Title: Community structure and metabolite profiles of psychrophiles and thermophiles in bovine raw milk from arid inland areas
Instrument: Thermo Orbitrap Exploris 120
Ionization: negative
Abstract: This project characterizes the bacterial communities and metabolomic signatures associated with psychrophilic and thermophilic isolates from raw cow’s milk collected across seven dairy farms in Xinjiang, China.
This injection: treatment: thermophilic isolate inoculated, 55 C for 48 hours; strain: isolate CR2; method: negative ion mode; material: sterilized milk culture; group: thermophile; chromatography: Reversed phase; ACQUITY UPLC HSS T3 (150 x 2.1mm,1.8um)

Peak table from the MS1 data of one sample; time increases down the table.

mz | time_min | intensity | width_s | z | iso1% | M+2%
955.724 | 7.23 | 1.8e5 | 4 | - | - | -
437.437 | 7.23 | 1.8e5 | 16 | - | - | -
409.245 | 7.23 | 1.8e5 | 7 | - | - | -
318.779 | 7.23 | 1.7e5 | 3 | - | - | -
434.290 | 7.23 | 1.6e5 | 2 | - | - | -
405.171 | 7.23 | 1.5e5 | 3 | - | - | -
524.335 | 7.23 | 1.5e5 | 3 | - | - | -
473.283 | 7.23 | 1.5e5 | 2 | - | - | -
932.729 | 7.23 | 1.5e5 | 3 | - | - | -
597.421 | 7.23 | 3.0e5 | 2 | - | - | -
646.133 | 7.23 | 2.5e5 | 4 | 3 | 107 | -
389.247 | 7.23 | 2.3e5 | 2 | - | - | -
377.305 | 7.23 | 2.2e5 | 14 | - | - | -
671.512 | 7.23 | 2.2e5 | 2 | - | - | -
621.192 | 7.23 | 2.1e5 | 14 | - | - | -
591.466 | 7.23 | 2.0e5 | 5 | - | - | -
593.480 | 7.23 | 1.9e5 | 6 | - | - | -
413.198 | 7.23 | 1.9e5 | 2 | - | - | -
812.340 | 7.23 | 1.4e5 | 3 | - | - | -
653.070 | 7.23 | 1.3e5 | 3 | - | - | -
793.286 | 7.24 | 1.8e5 | 1 | - | - | -
812.573 | 7.24 | 1.5e5 | 8 | - | - | -
727.591 | 7.24 | 1.4e5 | 4 | - | - | -
874.494 | 7.24 | 1.2e5 | 3 | - | - | -
670.474 | 7.24 | 2.4e5 | 2 | - | - | -
387.098 | 7.24 | 1.6e5 | 4 | - | - | -
117.933 | 7.25 | 1.8e5 | 2 | - | - | -
621.274 | 7.25 | 1.5e5 | 8 | - | - | -
903.754 | 7.25 | 2.9e5 | 17 | - | - | -
715.130 | 7.25 | 1.6e5 | 6 | - | - | -
675.359 | 7.26 | 2.0e5 | 2 | - | - | -
727.631 | 7.26 | 1.9e5 | 16 | - | - | -
903.528 | 7.26 | 1.9e5 | 10 | - | - | -
355.090 | 7.26 | 1.7e5 | 4 | - | - | -
646.420 | 7.26 | 1.6e5 | 3 | - | - | -
813.421 | 7.26 | 1.6e5 | 5 | - | - | -
648.130 | 7.26 | 1.3e5 | 3 | - | - | -
100.961 | 7.26 | 1.3e5 | 3 | - | - | -
875.690 | 7.26 | 1.2e5 | 5 | - | - | -
474.376 | 7.26 | 2.9e5 | 4 | - | - | -
685.426 | 7.26 | 2.8e5 | 34 | - | - | -
725.489 | 7.26 | 2.5e5 | 5 | - | - | -
341.175 | 7.26 | 2.5e5 | 2 | - | - | -
487.384 | 7.26 | 1.9e5 | 6 | - | - | -
396.219 | 7.26 | 1.9e5 | 4 | - | - | -
679.494 | 7.26 | 1.7e5 | 5 | - | - | -
287.045 | 7.26 | 1.6e5 | 4 | - | - | -
805.582 | 7.26 | 1.4e5 | 4 | - | - | -
743.392 | 7.27 | 2.8e5 | 14 | - | - | -
750.522 | 7.27 | 2.8e5 | 2 | - | - | -
639.202 | 7.27 | 2.7e5 | 8 | - | - | -
931.726 | 7.27 | 2.1e5 | 17 | - | - | -
763.578 | 7.27 | 1.6e5 | 2 | - | - | -
821.370 | 7.27 | 1.6e5 | 4 | - | - | -
515.218 | 7.27 | 1.5e5 | 4 | - | - | -
201.041 | 7.27 | 1.3e5 | 1 | - | - | -
381.338 | 7.27 | 1.2e5 | 3 | - | - | -
760.523 | 7.27 | 2.6e5 | 10 | - | - | -
528.293 | 7.27 | 2.3e5 | 17 | - | - | -
812.420 | 7.27 | 1.8e5 | 8 | - | - | -
957.534 | 7.27 | 1.7e5 | 8 | - | - | -
943.570 | 7.27 | 1.7e5 | 1 | - | - | -
649.456 | 7.27 | 1.6e5 | 5 | - | - | -
881.652 | 7.27 | 1.6e5 | 5 | - | - | -
776.365 | 7.27 | 1.6e5 | 6 | - | - | -
354.347 | 7.27 | 1.5e5 | 3 | - | - | -
695.434 | 7.27 | 1.4e5 | 3 | - | - | -
953.531 | 7.28 | 1.7e5 | 12 | - | - | -
660.365 | 7.28 | 1.6e5 | 7 | - | - | -
762.404 | 7.28 | 2.2e5 | 15 | - | - | -
674.485 | 7.28 | 2.0e5 | 8 | - | - | -
707.283 | 7.28 | 1.7e5 | 2 | - | - | -
685.619 | 7.28 | 1.6e5 | 6 | - | - | -
375.258 | 7.28 | 1.6e5 | 3 | - | - | -
384.357 | 7.28 | 1.6e5 | 7 | - | - | -
631.306 | 7.28 | 1.5e5 | 8 | - | - | -
225.062 | 7.28 | 1.3e5 | 11 | - | - | -
355.229 | 7.29 | 2.6e5 | 2 | - | - | -
597.494 | 7.29 | 2.6e5 | 3 | - | - | -
955.724 | 7.29 | 2.2e5 | 11 | - | - | -
930.778 | 7.29 | 1.5e5 | 9 | - | - | -
641.348 | 7.29 | 1.2e5 | 3 | - | - | -
132.868 | 7.29 | 1.6e5 | 8 | - | - | -
686.430 | 7.29 | 1.5e5 | 10 | - | - | -
517.127 | 7.30 | 1.6e5 | 9 | - | - | -
745.472 | 7.30 | 1.5e5 | 4 | - | - | -
507.103 | 7.30 | 1.5e5 | 3 | - | - | -
716.600 | 7.30 | 1.3e5 | 3 | - | - | -
784.543 | 7.30 | 1.2e5 | 3 | - | - | -
675.394 | 7.30 | 1.8e5 | 5 | - | - | -
662.144 | 7.30 | 1.8e5 | 4 | - | - | -
744.637 | 7.30 | 1.8e5 | 13 | - | - | -
620.279 | 7.30 | 1.7e5 | 4 | - | - | -
508.351 | 7.30 | 1.7e5 | 3 | - | - | -
873.740 | 7.30 | 1.5e5 | 2 | - | - | -
700.611 | 7.30 | 1.5e5 | 7 | - | - | -
712.612 | 7.30 | 1.3e5 | 3 | - | - | -
902.524 | 7.31 | 2.5e5 | 13 | - | - | -
615.370 | 7.31 | 1.8e5 | 8 | - | - | -
682.636 | 7.31 | 1.5e5 | 7 | - | - | -
698.631 | 7.31 | 1.4e5 | 3 | - | - | -
724.293 | 7.31 | 1.9e5 | 4 | - | - | -
587.509 | 7.32 | 2.5e5 | 14 | - | - | -
399.209 | 7.32 | 2.4e5 | 7 | - | - | -
937.528 | 7.32 | 2.0e5 | 7 | - | - | -
787.553 | 7.32 | 1.9e5 | 6 | - | - | -
339.291 | 7.32 | 1.7e5 | 2 | - | - | -
979.758 | 7.32 | 1.7e5 | 5 | - | - | -
527.159 | 7.32 | 1.4e5 | 8 | - | - | -
814.339 | 7.32 | 1.3e5 | 2 | - | - | -
679.387 | 7.32 | 1.2e5 | 1 | - | - | -
605.482 | 7.32 | 1.6e5 | 4 | - | - | -
722.472 | 7.32 | 1.6e5 | 2 | - | - | -
509.459 | 7.33 | 2.2e5 | 8 | - | - | -
116.936 | 7.33 | 1.7e5 | 4 | - | - | -
778.381 | 7.33 | 1.4e5 | 5 | - | - | -
160.936 | 7.33 | 1.9e5 | 3 | - | - | -
396.219 | 7.33 | 1.6e5 | 2 | - | - | -
697.483 | 7.33 | 1.3e5 | 2 | - | - | -
201.041 | 7.33 | 1.3e5 | 5 | - | - | -
661.147 | 7.34 | 1.4e5 | 3 | - | - | -
640.204 | 7.34 | 1.1e5 | 2 | - | - | -
333.051 | 7.34 | 1.4e5 | 4 | - | - | -
287.045 | 7.34 | 1.4e5 | 2 | - | - | -
487.888 | 7.34 | 1.2e5 | 2 | - | - | -
917.441 | 7.35 | 2.0e5 | 3 | - | - | -
633.500 | 7.35 | 1.6e5 | 2 | - | - | -
628.428 | 7.35 | 1.5e5 | 1 | - | - | -
384.357 | 7.35 | 1.5e5 | 3 | - | - | -
954.532 | 7.35 | 1.5e5 | 3 | - | - | -
795.598 | 7.35 | 1.4e5 | 3 | - | - | -
702.411 | 7.35 | 2.1e5 | 3 | - | - | -
762.539 | 7.35 | 2.1e5 | 3 | - | - | -
507.103 | 7.35 | 1.9e5 | 6 | - | - | -
653.071 | 7.35 | 1.8e5 | 3 | - | - | -
448.139 | 7.35 | 1.4e5 | 7 | - | - | -
377.298 | 7.35 | 1.4e5 | 5 | - | - | -
524.334 | 7.35 | 1.3e5 | 2 | - | - | -
698.632 | 7.35 | 1.2e5 | 2 | - | - | -
318.779 | 7.36 | 1.8e5 | 9 | - | - | -
797.390 | 7.36 | 1.6e5 | 5 | - | - | -
213.964 | 7.36 | 1.6e5 | 6 | - | - | -
737.491 | 7.36 | 1.5e5 | 2 | - | - | -
713.444 | 7.36 | 1.9e5 | 13 | - | - | -
957.741 | 7.37 | 2.9e5 | 18 | 1 | 59 | -
125.929 | 7.37 | 1.9e5 | 10 | - | - | -
112.986 | 7.37 | 1.4e5 | 7 | - | - | -
865.592 | 7.37 | 1.3e5 | 3 | - | - | -
763.317 | 7.37 | 2.1e5 | 15 | - | - | -
883.603 | 7.37 | 2.1e5 | 15 | - | - | -
856.531 | 7.37 | 2.0e5 | 2 | - | - | -
649.455 | 7.37 | 1.8e5 | 2 | - | - | -
827.591 | 7.37 | 1.3e5 | 3 | - | - | -
679.493 | 7.37 | 1.3e5 | 3 | - | - | -
982.206 | 7.37 | 1.3e5 | 4 | - | - | -
705.416 | 7.38 | 2.9e5 | 3 | 2 | 72 | -
601.452 | 7.38 | 2.0e5 | 3 | - | - | -
821.370 | 7.38 | 1.7e5 | 5 | - | - | -
649.316 | 7.38 | 1.5e5 | 7 | - | - | -
279.234 | 7.38 | 1.5e5 | 2 | - | - | -
701.419 | 7.38 | 1.4e5 | 3 | - | - | -
399.349 | 7.38 | 1.4e5 | 6 | - | - | -
370.245 | 7.38 | 1.3e5 | 3 | - | - | -
722.472 | 7.38 | 1.7e5 | 7 | - | - | -
655.424 | 7.38 | 1.7e5 | 2 | - | - | -
562.226 | 7.38 | 1.5e5 | 7 | - | - | -
943.568 | 7.38 | 1.4e5 | 7 | - | - | -
697.254 | 7.38 | 1.3e5 | 1 | - | - | -
705.505 | 7.38 | 1.2e5 | 3 | - | - | -
593.314 | 7.38 | 1.1e5 | 2 | - | - | -
557.427 | 7.39 | 2.4e5 | 2 | - | - | -
833.520 | 7.39 | 1.4e5 | 2 | - | - | -
929.690 | 7.40 | 1.7e5 | 9 | - | - | -
130.088 | 7.40 | 1.1e5 | 2 | - | - | -
583.369 | 7.40 | 2.6e5 | 2 | - | - | -
745.639 | 7.40 | 1.6e5 | 5 | - | - | -
215.860 | 7.40 | 1.3e5 | 3 | - | - | -
327.291 | 7.41 | 2.6e5 | 3 | - | - | -
783.431 | 7.41 | 2.5e5 | 3 | 1 | 75 | -
687.362 | 7.41 | 2.3e5 | 2 | - | - | -
753.229 | 7.41 | 2.1e5 | 2 | - | - | -
353.307 | 7.41 | 1.8e5 | 7 | - | - | -
405.172 | 7.41 | 1.3e5 | 4 | - | - | -
712.612 | 7.41 | 1.1e5 | 1 | - | - | -
515.082 | 7.42 | 1.4e5 | 2 | - | - | -
744.393 | 7.42 | 1.3e5 | 2 | - | - | -
813.422 | 7.42 | 1.1e5 | 4 | - | - | -
660.366 | 7.42 | 2.1e5 | 7 | - | - | -
640.500 | 7.42 | 1.9e5 | 2 | 1 | 58 | -
494.362 | 7.42 | 1.4e5 | 2 | - | - | -
793.286 | 7.42 | 1.3e5 | 3 | - | - | -
759.552 | 7.43 | 2.0e5 | 4 | - | - | -
817.569 | 7.43 | 1.9e5 | 4 | - | - | -
814.552 | 7.43 | 1.5e5 | 3 | - | - | -
768.493 | 7.43 | 1.4e5 | 4 | - | - | -
884.605 | 7.43 | 1.3e5 | 5 | - | - | -
806.519 | 7.43 | 2.3e5 | 5 | - | - | -
341.307 | 7.43 | 1.5e5 | 4 | - | - | -
875.692 | 7.43 | 1.2e5 | 3 | - | - | -
397.370 | 7.44 | 1.5e5 | 3 | - | - | -
